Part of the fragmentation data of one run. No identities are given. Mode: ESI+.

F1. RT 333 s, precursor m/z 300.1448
peaks = [
    (72.0792, 4),
    (88.0988, 5),
    (106.0024, 4),
    (140.1046, 6),
    (174.0376, 4),
    (184.1278, 4),
    (213.2216, 10),
    (226.1447, 3),
    (240.2537, 23),
    (255.1010, 8),
    (258.0639, 9),
    (259.1293, 6),
    (264.2449, 14),
    (265.2944, 12),
    (268.1484, 3),
    (272.2878, 8),
    (282.2836, 100),
    (283.2011, 48)
]

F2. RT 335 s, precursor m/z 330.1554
peaks = [
    (145.1350, 13),
    (186.1330, 58),
    (203.1583, 10),
    (208.0217, 7),
    (229.2793, 8),
    (254.0550, 9),
    (269.9891, 25),
    (270.9509, 19),
    (272.1108, 19),
    (286.3136, 11),
    (288.1953, 9),
    (288.8392, 13),
    (292.2504, 8),
    (294.0841, 8),
    (311.3284, 21),
    (312.1963, 100),
    (313.2373, 34),
    (320.7558, 12)
]

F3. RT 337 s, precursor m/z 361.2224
peaks = [
    (111.0083, 7),
    (129.0184, 100),
    (139.0020, 6),
    (163.9881, 5),
    (178.2006, 5),
    (185.0810, 47),
    (220.9716, 9),
    (249.0246, 15),
    (250.8194, 5),
    (261.7761, 5),
    (267.9492, 5),
    (332.7054, 5),
    (339.6614, 4),
    (357.1550, 5)
]

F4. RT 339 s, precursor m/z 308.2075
peaks = [
    (102.0735, 8),
    (115.0940, 9),
    (117.0733, 2),
    (129.0734, 100),
    (133.1047, 7),
    (135.0842, 4),
    (143.0892, 12),
    (171.1205, 80),
    (176.1108, 18),
    (218.1578, 6),
    (308.2075, 25)
]

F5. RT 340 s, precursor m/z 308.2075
peaks = [
    (102.0948, 10),
    (129.0233, 49),
    (144.1030, 5),
    (171.1216, 55),
    (176.0745, 100),
    (218.1172, 68),
    (290.2871, 7)
]

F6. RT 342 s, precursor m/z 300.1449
peaks = [
    (76.0499, 3),
    (97.0531, 4),
    (99.9941, 8),
    (199.1915, 5),
    (200.1654, 7),
    (202.1782, 3),
    (212.1415, 5),
    (236.2390, 3),
    (240.2674, 2),
    (241.2511, 11),
    (242.1790, 3),
    (244.2791, 2),
    (245.1307, 5),
    (256.0872, 3),
    (258.9724, 2),
    (264.1850, 3),
    (282.2225, 100),
    (283.2710, 27)
]

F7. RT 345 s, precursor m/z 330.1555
peaks = [
    (186.1422, 100),
    (187.0889, 17),
    (196.1563, 18),
    (198.2133, 19),
    (205.0694, 29),
    (210.0034, 17),
    (215.1797, 32),
    (217.1364, 14),
    (243.2373, 22),
    (252.1671, 19),
    (253.2471, 15),
    (256.2302, 42),
    (257.0081, 18),
    (258.2935, 29),
    (269.3358, 63),
    (272.2201, 30),
    (274.3028, 18),
    (298.1920, 17)
]

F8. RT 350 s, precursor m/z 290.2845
peaks = [
    (129.0191, 10),
    (140.0800, 9),
    (158.0367, 50),
    (202.0602, 81),
    (207.0164, 9),
    (212.1874, 13),
    (221.0117, 18),
    (228.9677, 15),
    (230.1357, 27),
    (232.1212, 17),
    (233.0439, 16),
    (242.2754, 38),
    (248.8525, 13),
    (254.1472, 26),
    (254.9387, 10),
    (262.2361, 63),
    (272.2219, 100),
    (273.0928, 64)
]

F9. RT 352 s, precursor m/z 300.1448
peaks = [
    (149.0928, 10),
    (151.1890, 9),
    (172.1028, 7),
    (189.2123, 7),
    (212.2671, 9),
    (213.1920, 11),
    (215.0841, 20),
    (240.1474, 21),
    (241.8972, 17),
    (246.2657, 8),
    (254.2633, 13),
    (257.0139, 8),
    (258.1468, 28),
    (258.9233, 16),
    (264.3035, 10),
    (271.0843, 8),
    (273.2187, 18),
    (283.3035, 100)
]

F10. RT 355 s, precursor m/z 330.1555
peaks = [
    (72.9925, 17),
    (106.0277, 10),
    (145.1491, 14),
    (186.0590, 41),
    (187.1590, 24),
    (213.1673, 14),
    (267.0252, 12),
    (270.2416, 43),
    (271.0772, 21),
    (272.2114, 14),
    (273.0525, 19),
    (284.2871, 10),
    (286.9322, 23),
    (295.0736, 31),
    (311.3628, 57),
    (312.2788, 100),
    (313.2177, 16),
    (313.8381, 15)
]

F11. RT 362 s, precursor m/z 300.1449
peaks = [
    (121.1494, 2),
    (188.9570, 3),
    (202.1802, 2),
    (213.2406, 2),
    (218.1781, 2),
    (228.8454, 2),
    (240.1672, 18),
    (242.0704, 4),
    (244.1769, 3),
    (254.3072, 11),
    (268.3075, 3),
    (281.0539, 11),
    (282.2924, 100),
    (283.1764, 36),
    (290.1420, 2)
]

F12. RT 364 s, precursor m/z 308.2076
peaks = [
    (129.0128, 51),
    (143.1095, 2),
    (159.1410, 2),
    (171.0719, 63),
    (176.0856, 100),
    (205.1140, 2),
    (218.1170, 89),
    (290.3170, 10)
]

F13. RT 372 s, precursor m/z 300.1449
peaks = [
    (106.0786, 4),
    (111.0899, 6),
    (159.1326, 7),
    (199.1289, 7),
    (200.0819, 16),
    (226.1859, 7),
    (237.2422, 9),
    (240.2992, 8),
    (241.0810, 5),
    (242.2240, 10),
    (244.2629, 4),
    (254.2026, 15),
    (255.2388, 6),
    (264.3329, 8),
    (265.1650, 5),
    (269.1940, 4),
    (282.3423, 100),
    (283.2579, 31)
]

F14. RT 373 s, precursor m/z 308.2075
peaks = [
    (73.0674, 2),
    (102.0721, 12),
    (128.9907, 46),
    (143.0483, 3),
    (144.1917, 4),
    (159.1051, 3),
    (171.0928, 57),
    (175.1876, 2),
    (176.0716, 100),
    (218.1477, 74),
    (290.2179, 9),
    (291.1668, 4)
]

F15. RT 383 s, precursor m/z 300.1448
peaks = [
    (106.0017, 3),
    (118.0069, 5),
    (151.1643, 3),
    (156.0877, 6),
    (168.1913, 8),
    (169.0624, 4),
    (187.1313, 3),
    (201.0322, 2),
    (213.2010, 8),
    (240.2174, 3),
    (254.1520, 5),
    (258.9988, 4),
    (264.2019, 16),
    (268.3371, 5),
    (273.3206, 2),
    (277.0603, 5),
    (282.2632, 100),
    (283.2629, 13)
]

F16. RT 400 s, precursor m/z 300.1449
peaks = [
    (159.1197, 5),
    (162.0244, 7),
    (188.1688, 10),
    (194.1743, 7),
    (222.1427, 9),
    (223.8734, 5),
    (226.2217, 17),
    (236.2184, 7),
    (242.9343, 5),
    (245.1734, 11),
    (253.0487, 16),
    (256.2761, 6),
    (258.7432, 23),
    (268.2816, 42),
    (273.2168, 6),
    (280.9081, 6),
    (282.1946, 100),
    (283.2795, 36)
]

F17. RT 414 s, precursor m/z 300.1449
peaks = [
    (300.0870, 1),
    (300.1453, 100),
    (300.2176, 1),
    (300.2462, 1),
    (300.2897, 10),
    (300.3272, 1)
]

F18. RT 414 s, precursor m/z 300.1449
peaks = [
    (89.0685, 5),
    (167.8313, 6),
    (187.8008, 14),
    (213.2362, 6),
    (254.2757, 7),
    (272.3387, 4),
    (282.3015, 100),
    (283.2719, 29)
]

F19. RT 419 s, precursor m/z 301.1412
peaks = [
    (245.0789, 1),
    (301.1429, 100)
]

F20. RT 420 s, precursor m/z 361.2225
peaks = [
    (111.9130, 4),
    (120.0337, 3),
    (128.9543, 4),
    (129.0184, 100),
    (139.0024, 7),
    (157.0126, 6),
    (182.0285, 4),
    (185.0813, 52),
    (231.0136, 6),
    (249.0252, 16),
    (276.1113, 4),
    (283.0965, 4),
    (324.3604, 5),
    (333.3122, 5),
    (343.2181, 4),
    (353.8803, 5)
]

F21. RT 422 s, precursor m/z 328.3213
peaks = [
    (72.0889, 2),
    (104.0354, 2),
    (117.0631, 6),
    (184.1234, 4),
    (198.1520, 5),
    (200.2278, 3),
    (222.2376, 4),
    (240.1202, 3),
    (254.2495, 9),
    (278.0938, 3),
    (283.3391, 9),
    (293.3562, 6),
    (296.3076, 7),
    (300.1931, 3),
    (301.3641, 2),
    (310.2968, 100),
    (311.2798, 25),
    (328.3253, 59)
]

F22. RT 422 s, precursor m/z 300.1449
peaks = [
    (300.0427, 1),
    (300.0742, 1),
    (300.1454, 100),
    (300.2044, 1),
    (300.2486, 1),
    (300.2898, 11),
    (300.3274, 1)
]

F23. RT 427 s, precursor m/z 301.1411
peaks = [
    (245.0792, 1),
    (301.1429, 100)
]

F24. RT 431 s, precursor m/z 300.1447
peaks = [
    (300.1455, 100),
    (300.2184, 1),
    (300.2495, 1),
    (300.2898, 11)
]

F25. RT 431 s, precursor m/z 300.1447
peaks = [
    (72.0862, 3),
    (184.1732, 7),
    (199.1686, 5),
    (214.1687, 5),
    (215.0908, 5),
    (216.2156, 5),
    (237.2847, 6),
    (240.2788, 14),
    (241.1342, 8),
    (244.1720, 4),
    (255.8203, 6),
    (260.0877, 4),
    (264.0998, 3),
    (273.3077, 5),
    (276.9054, 3),
    (282.2797, 100),
    (283.3010, 9),
    (298.0504, 5)
]

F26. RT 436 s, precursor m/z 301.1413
peaks = [
    (245.0779, 1),
    (301.1428, 100)
]

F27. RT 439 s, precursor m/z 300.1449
peaks = [
    (300.1455, 100),
    (300.2053, 1),
    (300.2185, 1),
    (300.2471, 1),
    (300.2900, 11)
]

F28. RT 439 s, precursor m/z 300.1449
peaks = [
    (85.1059, 21),
    (120.0504, 15),
    (168.1080, 13),
    (169.1768, 11),
    (172.9006, 18),
    (185.1065, 25),
    (215.0207, 24),
    (232.2014, 17),
    (240.1739, 43),
    (241.0097, 31),
    (242.1535, 18),
    (244.2616, 44),
    (255.9852, 28),
    (257.1911, 34),
    (258.0641, 14),
    (260.0145, 11),
    (283.2706, 100),
    (291.2298, 28)
]

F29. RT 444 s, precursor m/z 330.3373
peaks = [
    (145.1049, 3),
    (186.0587, 4),
    (330.3373, 100)
]

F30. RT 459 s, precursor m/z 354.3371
peaks = [
    (103.0632, 12),
    (172.1298, 4),
    (173.2068, 12),
    (175.1103, 11),
    (220.1060, 9),
    (229.0954, 4),
    (264.1989, 25),
    (267.0897, 24),
    (284.9063, 15),
    (295.2614, 25),
    (308.3232, 4),
    (309.3111, 10),
    (313.2458, 11),
    (318.3300, 4),
    (319.3178, 8),
    (326.3624, 5),
    (336.3294, 100),
    (337.3766, 21)
]

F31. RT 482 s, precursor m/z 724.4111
peaks = [
    (476.4711, 13),
    (621.6343, 9),
    (626.6684, 11),
    (636.7584, 12),
    (637.5081, 100),
    (638.5847, 72),
    (639.8905, 10),
    (651.1668, 15),
    (661.7119, 9),
    (663.7818, 15),
    (664.5951, 9),
    (666.0953, 35),
    (688.3188, 22),
    (705.2186, 9),
    (706.6445, 85),
    (707.5779, 69),
    (708.6361, 9),
    (716.3136, 17)
]

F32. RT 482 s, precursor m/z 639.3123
peaks = [
    (337.0251, 4),
    (338.0279, 4),
    (339.0305, 2),
    (393.0875, 7),
    (394.0910, 10),
    (395.0926, 7),
    (470.1219, 3),
    (471.1256, 3),
    (525.1806, 6),
    (526.1848, 25),
    (527.1874, 34),
    (581.2462, 3),
    (582.2482, 44),
    (583.2505, 100),
    (639.3140, 13)
]

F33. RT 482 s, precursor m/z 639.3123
peaks = [
    (526.3077, 3),
    (581.4447, 14),
    (582.3851, 100),
    (583.2755, 58),
    (583.9702, 4)
]

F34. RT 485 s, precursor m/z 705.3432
peaks = [
    (235.1267, 15),
    (243.1995, 19),
    (271.2312, 10),
    (483.7671, 10),
    (524.5737, 10),
    (601.2292, 10),
    (645.5588, 55),
    (646.5355, 100),
    (647.5732, 22),
    (670.8201, 10),
    (672.5361, 9),
    (673.5471, 21),
    (675.5208, 11),
    (677.5699, 11),
    (686.6809, 12),
    (687.5748, 13),
    (688.6863, 15),
    (696.1679, 24)
]

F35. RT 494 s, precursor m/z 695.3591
peaks = [
    (307.2680, 19),
    (308.3293, 43),
    (356.4160, 14),
    (464.2574, 7),
    (563.7853, 6),
    (577.3249, 7),
    (595.4938, 8),
    (597.5955, 12),
    (610.3613, 7),
    (634.5154, 10),
    (636.4382, 10),
    (637.4997, 35),
    (657.2903, 9),
    (659.4028, 22),
    (677.3884, 7),
    (678.5287, 100),
    (686.5756, 10),
    (687.1763, 10)
]

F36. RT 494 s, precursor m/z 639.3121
peaks = [
    (337.0253, 3),
    (338.0284, 3),
    (339.0288, 2),
    (393.0873, 5),
    (394.0906, 9),
    (395.0923, 8),
    (470.1243, 2),
    (471.1247, 4),
    (525.1793, 3),
    (526.1848, 16),
    (527.1873, 34),
    (582.2480, 26),
    (583.2503, 100),
    (639.3159, 12)
]

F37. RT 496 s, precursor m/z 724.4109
peaks = [
    (574.5962, 9),
    (608.2880, 7),
    (626.7966, 11),
    (637.4537, 12),
    (648.4745, 7),
    (664.3545, 8),
    (666.3898, 43),
    (667.1873, 8),
    (675.6246, 5),
    (680.4314, 7),
    (686.2739, 5),
    (688.4502, 29),
    (689.3093, 5),
    (694.8307, 5),
    (697.6561, 6),
    (699.2957, 7),
    (706.5845, 21),
    (707.5389, 100)
]

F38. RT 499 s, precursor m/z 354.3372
peaks = [
    (95.1154, 3),
    (173.1030, 8),
    (220.2649, 7),
    (238.9259, 3),
    (248.2350, 2),
    (285.0874, 7),
    (295.3092, 21),
    (296.1398, 5),
    (297.0369, 3),
    (308.3027, 4),
    (309.3548, 5),
    (310.1697, 3),
    (313.1747, 6),
    (313.8696, 3),
    (318.3401, 3),
    (322.2379, 2),
    (326.3030, 8),
    (336.3789, 100)
]

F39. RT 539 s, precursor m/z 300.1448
peaks = [
    (100.1126, 5),
    (109.1327, 7),
    (184.2281, 6),
    (215.1754, 4),
    (258.0770, 11),
    (264.3251, 3),
    (273.2813, 10),
    (282.2902, 100),
    (283.1942, 65)
]

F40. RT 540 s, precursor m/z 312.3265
peaks = [
    (81.0817, 5),
    (143.1250, 4),
    (179.0635, 7),
    (225.2000, 8),
    (238.2006, 9),
    (240.2863, 7),
    (242.2558, 5),
    (249.2292, 4),
    (253.2534, 6),
    (256.2443, 8),
    (266.2976, 7),
    (269.0305, 4),
    (276.2002, 12),
    (277.2630, 8),
    (282.0741, 11),
    (294.3105, 100),
    (295.2601, 30),
    (296.1143, 4)
]

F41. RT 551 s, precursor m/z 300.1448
peaks = [
    (72.0886, 10),
    (149.9179, 4),
    (258.3180, 3),
    (264.2269, 12),
    (265.1318, 6),
    (272.1482, 10),
    (277.0694, 2),
    (282.1896, 92),
    (283.3158, 100)
]

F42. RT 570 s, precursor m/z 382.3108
peaks = [
    (117.1555, 7),
    (225.2833, 8),
    (247.2359, 9),
    (295.2513, 8),
    (297.0971, 14),
    (299.2983, 10),
    (300.3177, 56),
    (301.2921, 25),
    (322.1605, 20),
    (323.1642, 14),
    (327.1671, 14),
    (338.3903, 8),
    (340.0935, 11),
    (341.1877, 8),
    (346.2751, 12),
    (363.7132, 12),
    (364.4275, 100),
    (365.3215, 38)
]

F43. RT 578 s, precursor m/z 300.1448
peaks = [
    (69.0948, 3),
    (89.1056, 11),
    (113.0188, 6),
    (172.1902, 6),
    (184.9103, 4),
    (188.1580, 5),
    (212.0943, 16),
    (226.2077, 7),
    (231.0457, 8),
    (239.3014, 3),
    (242.0409, 6),
    (254.1945, 9),
    (255.1807, 11),
    (265.1768, 9),
    (281.1998, 4),
    (282.2961, 100),
    (283.2222, 33),
    (291.2164, 5)
]

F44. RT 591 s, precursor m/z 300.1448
peaks = [
    (191.2435, 5),
    (211.0752, 2),
    (220.0989, 6),
    (226.2354, 6),
    (234.2326, 3),
    (240.2863, 5),
    (265.2719, 5),
    (268.2617, 19),
    (273.2481, 9),
    (281.1467, 2),
    (282.2900, 100),
    (283.2971, 23)
]

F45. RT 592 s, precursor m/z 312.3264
peaks = [
    (102.1309, 5),
    (109.1384, 12),
    (125.1505, 9),
    (131.1652, 5),
    (171.9393, 6),
    (181.2345, 6),
    (183.1876, 6),
    (225.2645, 6),
    (234.2870, 6),
    (239.0650, 5),
    (253.2283, 5),
    (268.8446, 5),
    (270.2666, 15),
    (275.2587, 13),
    (277.2808, 6),
    (294.2994, 100),
    (295.2852, 40),
    (303.8550, 10)
]

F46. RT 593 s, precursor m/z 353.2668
peaks = [
    (171.1210, 2),
    (172.1242, 1),
    (173.1168, 2),
    (174.1197, 1),
    (353.2668, 100)
]

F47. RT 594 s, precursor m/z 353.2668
peaks = [
    (144.1053, 8),
    (171.0257, 42),
    (172.1793, 19),
    (173.1109, 41),
    (174.1380, 7),
    (218.2729, 17),
    (219.2764, 25),
    (220.2170, 45),
    (251.1333, 5),
    (261.3062, 11),
    (275.3334, 7),
    (281.3225, 5),
    (293.2269, 14),
    (295.1132, 11),
    (311.3024, 12),
    (325.3960, 9),
    (335.4170, 100),
    (336.4028, 29)
]

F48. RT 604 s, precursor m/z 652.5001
peaks = [
    (171.1102, 51),
    (227.1682, 100),
    (309.3117, 2),
    (359.2280, 2),
    (635.4977, 12),
    (652.4992, 2)
]

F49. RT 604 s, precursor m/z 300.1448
peaks = [
    (151.0785, 3),
    (213.2282, 4),
    (240.1359, 7),
    (254.9967, 5),
    (255.8495, 4),
    (256.9325, 6),
    (258.2758, 3),
    (264.2761, 11),
    (265.2835, 4),
    (282.2537, 100),
    (283.1180, 28)
]

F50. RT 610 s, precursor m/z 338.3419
peaks = [
    (88.0820, 37),
    (102.0374, 4),
    (109.1003, 6),
    (125.1400, 3),
    (135.1622, 6),
    (155.9994, 3),
    (183.2324, 3),
    (225.2678, 5),
    (226.2373, 6),
    (240.2839, 5),
    (250.1175, 4),
    (254.2399, 5),
    (278.3434, 9),
    (302.6966, 5),
    (303.3440, 42),
    (320.3016, 21),
    (321.3302, 100),
    (322.1395, 3)
]

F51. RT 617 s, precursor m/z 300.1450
peaks = [
    (225.2630, 2),
    (232.0431, 3),
    (240.1726, 7),
    (241.0781, 3),
    (242.1118, 3),
    (243.1444, 3),
    (273.3085, 18),
    (282.3040, 100),
    (283.2849, 28)
]

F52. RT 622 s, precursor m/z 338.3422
peaks = [
    (88.0343, 24),
    (97.0793, 4),
    (102.0912, 10),
    (125.1191, 6),
    (139.0881, 5),
    (177.1324, 5),
    (181.2356, 6),
    (189.1677, 4),
    (191.1799, 7),
    (212.2475, 6),
    (250.3064, 6),
    (254.1415, 10),
    (268.1399, 13),
    (292.7008, 5),
    (302.0601, 7),
    (303.3787, 56),
    (320.3712, 39),
    (321.3263, 100)
]

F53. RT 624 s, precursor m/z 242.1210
peaks = [
    (78.9334, 4),
    (91.0630, 5),
    (97.9857, 5),
    (100.1188, 11),
    (132.0948, 5),
    (142.1672, 6),
    (155.0980, 5),
    (169.0600, 6),
    (182.0079, 5),
    (196.1630, 11),
    (198.0823, 4),
    (200.1125, 8),
    (207.2034, 5),
    (209.1288, 4),
    (219.9270, 8),
    (223.0805, 9),
    (224.1938, 100),
    (225.1973, 99)
]

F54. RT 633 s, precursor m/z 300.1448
peaks = [
    (106.1063, 7),
    (126.0795, 5),
    (143.0063, 3),
    (157.1336, 8),
    (172.1124, 2),
    (177.2082, 4),
    (184.2297, 2),
    (242.2899, 2),
    (259.1529, 4),
    (274.0718, 2),
    (282.2962, 100)
]

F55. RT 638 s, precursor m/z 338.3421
peaks = [
    (88.1075, 53),
    (95.1198, 15),
    (128.1391, 15),
    (154.9531, 12),
    (177.2236, 18),
    (198.0655, 26),
    (205.0149, 11),
    (208.1434, 20),
    (251.2939, 26),
    (278.2081, 10),
    (279.0480, 18),
    (281.1651, 33),
    (294.2348, 13),
    (295.1082, 13),
    (302.0508, 18),
    (320.3551, 100),
    (322.3222, 24),
    (332.0800, 11)
]

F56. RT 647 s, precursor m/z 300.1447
peaks = [
    (106.0011, 12),
    (113.8820, 6),
    (136.0387, 11),
    (138.1014, 6),
    (193.1737, 25),
    (195.2458, 9),
    (199.1178, 9),
    (226.1387, 3),
    (244.2022, 9),
    (254.1124, 4),
    (255.1972, 5),
    (256.2014, 3),
    (271.1109, 10),
    (273.3357, 10),
    (282.2677, 100),
    (283.3165, 88),
    (284.3330, 30)
]

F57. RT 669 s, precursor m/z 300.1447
peaks = [
    (106.1297, 18),
    (169.1375, 5),
    (172.0278, 8),
    (179.2057, 3),
    (214.2069, 5),
    (242.9757, 5),
    (258.3112, 4),
    (264.3185, 8),
    (282.2552, 100)
]

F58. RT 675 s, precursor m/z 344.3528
peaks = [
    (88.0391, 4),
    (102.1053, 8),
    (169.0790, 4),
    (183.8899, 5),
    (196.7749, 4),
    (217.0410, 3),
    (241.2424, 7),
    (243.0873, 4),
    (244.0222, 3),
    (277.1128, 3),
    (286.2956, 38),
    (287.1939, 5),
    (298.2432, 6),
    (308.2190, 11),
    (309.0034, 5),
    (327.2415, 100),
    (328.1132, 6),
    (329.1734, 8)
]

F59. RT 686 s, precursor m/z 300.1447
peaks = [
    (97.0373, 10),
    (113.9521, 7),
    (140.1033, 9),
    (168.9412, 9),
    (186.1964, 11),
    (189.0464, 8),
    (219.1185, 14),
    (222.1931, 8),
    (226.2268, 24),
    (229.1909, 5),
    (238.2372, 9),
    (241.2874, 9),
    (242.1925, 8),
    (254.1942, 18),
    (258.9578, 16),
    (268.2252, 26),
    (281.3096, 5),
    (283.2718, 100)
]

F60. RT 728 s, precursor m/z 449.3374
peaks = [
    (141.1220, 26),
    (182.2034, 17),
    (208.1953, 7),
    (209.2378, 15),
    (247.7258, 10),
    (290.0038, 29),
    (327.3642, 13),
    (333.3335, 8),
    (361.2198, 8),
    (367.1980, 13),
    (371.3759, 17),
    (389.3695, 12),
    (391.8134, 11),
    (413.4879, 35),
    (426.2775, 12),
    (431.4530, 100),
    (432.1711, 21),
    (438.3819, 20)
]

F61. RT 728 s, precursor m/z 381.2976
peaks = [
    (149.0712, 7),
    (183.0981, 10),
    (199.0531, 7),
    (204.0508, 10),
    (225.2253, 8),
    (230.1440, 7),
    (246.3120, 6),
    (263.0711, 14),
    (289.0889, 13),
    (296.9198, 8),
    (319.3865, 12),
    (321.2032, 17),
    (323.2395, 9),
    (336.3445, 10),
    (345.3818, 38),
    (355.0533, 8),
    (363.3272, 100),
    (364.3734, 35)
]

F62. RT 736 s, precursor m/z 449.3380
peaks = [
    (141.0693, 9),
    (142.1707, 14),
    (143.0990, 13),
    (282.2568, 11),
    (289.0975, 18),
    (290.0680, 20),
    (291.2153, 20),
    (333.0947, 27),
    (359.3957, 19),
    (369.3470, 16),
    (379.9513, 19),
    (386.7892, 28),
    (389.9927, 40),
    (414.3338, 13),
    (431.3925, 100),
    (432.2656, 19),
    (438.2652, 21),
    (440.4862, 11)
]

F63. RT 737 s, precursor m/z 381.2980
peaks = [
    (225.1611, 2),
    (235.0353, 1),
    (323.1622, 2),
    (381.2974, 100)
]

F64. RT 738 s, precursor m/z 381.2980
peaks = [
    (127.0226, 5),
    (187.1863, 6),
    (227.1209, 9),
    (289.3533, 24),
    (295.2415, 6),
    (296.9521, 8),
    (321.2143, 10),
    (321.9496, 8),
    (323.2532, 38),
    (325.2962, 7),
    (335.2599, 7),
    (339.8369, 5),
    (345.0956, 28),
    (349.3506, 9),
    (362.2065, 15),
    (363.3539, 100),
    (364.3647, 37),
    (381.2995, 49)
]

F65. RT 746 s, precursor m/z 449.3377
peaks = [
    (252.0424, 10),
    (290.2755, 13),
    (291.1711, 12),
    (330.6915, 11),
    (333.1590, 10),
    (337.6660, 15),
    (365.2357, 27),
    (389.0810, 16),
    (391.0447, 28),
    (404.1727, 10),
    (405.3241, 14),
    (407.4641, 13),
    (413.3885, 19),
    (414.1182, 41),
    (431.4884, 100),
    (432.4017, 15),
    (433.2798, 12),
    (440.8467, 40)
]

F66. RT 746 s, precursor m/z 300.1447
peaks = [
    (81.1114, 7),
    (132.0276, 2),
    (168.0691, 2),
    (179.1245, 10),
    (199.1211, 4),
    (200.1371, 3),
    (205.1834, 5),
    (256.3031, 3),
    (259.0176, 6),
    (265.8106, 4),
    (272.3285, 9),
    (277.0788, 7),
    (282.2037, 100),
    (283.3078, 33)
]

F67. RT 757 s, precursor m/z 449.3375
peaks = [
    (85.1004, 53),
    (288.9420, 35),
    (291.1636, 100),
    (332.0934, 34),
    (333.0611, 48),
    (347.2703, 34),
    (362.3020, 36),
    (365.3016, 34),
    (375.3293, 37),
    (379.3833, 36),
    (386.8526, 48),
    (389.2673, 71),
    (390.3478, 48),
    (413.7104, 45),
    (421.3331, 52),
    (432.4850, 81),
    (433.2840, 45),
    (444.0804, 61)
]

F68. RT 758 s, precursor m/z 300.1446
peaks = [
    (106.1151, 5),
    (188.0719, 4),
    (211.1608, 4),
    (212.1886, 16),
    (226.2161, 22),
    (229.2126, 7),
    (234.7906, 6),
    (240.2501, 18),
    (242.2099, 16),
    (242.9537, 19),
    (244.2902, 7),
    (245.2809, 11),
    (258.2350, 17),
    (259.2550, 15),
    (272.1338, 8),
    (273.2619, 25),
    (282.3221, 100),
    (283.3149, 95)
]

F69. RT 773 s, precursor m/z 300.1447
peaks = [
    (54.9810, 6),
    (108.0116, 6),
    (142.1441, 9),
    (163.9609, 7),
    (185.2039, 9),
    (196.1584, 12),
    (212.2135, 6),
    (214.2340, 6),
    (236.2415, 8),
    (240.2687, 22),
    (241.2928, 16),
    (242.1902, 9),
    (255.2673, 7),
    (258.3161, 10),
    (268.2806, 7),
    (272.3066, 9),
    (282.3086, 100),
    (283.3078, 61)
]

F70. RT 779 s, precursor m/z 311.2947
peaks = [
    (81.0571, 46),
    (83.1008, 33),
    (95.0721, 30),
    (109.1184, 23),
    (111.1342, 31),
    (121.0658, 42),
    (135.1579, 45),
    (139.0778, 25),
    (149.1395, 28),
    (153.1573, 18),
    (163.1324, 28),
    (165.1834, 18),
    (177.1786, 31),
    (237.2896, 21),
    (247.2264, 100),
    (265.3013, 57),
    (275.2869, 35),
    (293.3424, 100)
]

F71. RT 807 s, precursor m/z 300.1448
peaks = [
    (102.1251, 9),
    (147.1256, 6),
    (153.0424, 7),
    (168.1291, 4),
    (169.1261, 9),
    (201.0684, 3),
    (213.1718, 3),
    (243.2246, 15),
    (258.1531, 32),
    (264.1167, 12),
    (268.3206, 9),
    (276.8420, 6),
    (282.3362, 100),
    (283.1826, 56),
    (287.0536, 4)
]

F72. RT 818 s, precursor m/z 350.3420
peaks = [
    (86.0379, 4),
    (115.0829, 3),
    (143.0292, 5),
    (144.0571, 6),
    (171.0706, 95),
    (218.1120, 100),
    (332.3725, 3)
]

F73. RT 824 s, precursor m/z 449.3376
peaks = [
    (141.1194, 20),
    (142.1293, 18),
    (195.0677, 12),
    (289.0132, 14),
    (290.1773, 44),
    (291.2417, 21),
    (313.2788, 25),
    (331.1037, 29),
    (381.1956, 12),
    (389.2945, 46),
    (392.2744, 27),
    (393.3835, 13),
    (413.1923, 26),
    (417.7183, 15),
    (431.4142, 100),
    (432.4545, 16),
    (433.2409, 14),
    (444.0683, 13)
]

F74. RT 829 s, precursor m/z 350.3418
peaks = [
    (86.0974, 4),
    (143.1349, 5),
    (144.0903, 6),
    (171.1416, 98),
    (218.1271, 100),
    (218.8163, 7),
    (332.2962, 4)
]

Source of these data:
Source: Homo sapiens
Instrument: LTQ Orbitrap Velos
Strain: Huh7 cell line
Material: cultured cells (lipid extract)
Method: positive ion mode lipidomics, LC-MS/MS
Dose: 5 uM
Time: 72 h
Study: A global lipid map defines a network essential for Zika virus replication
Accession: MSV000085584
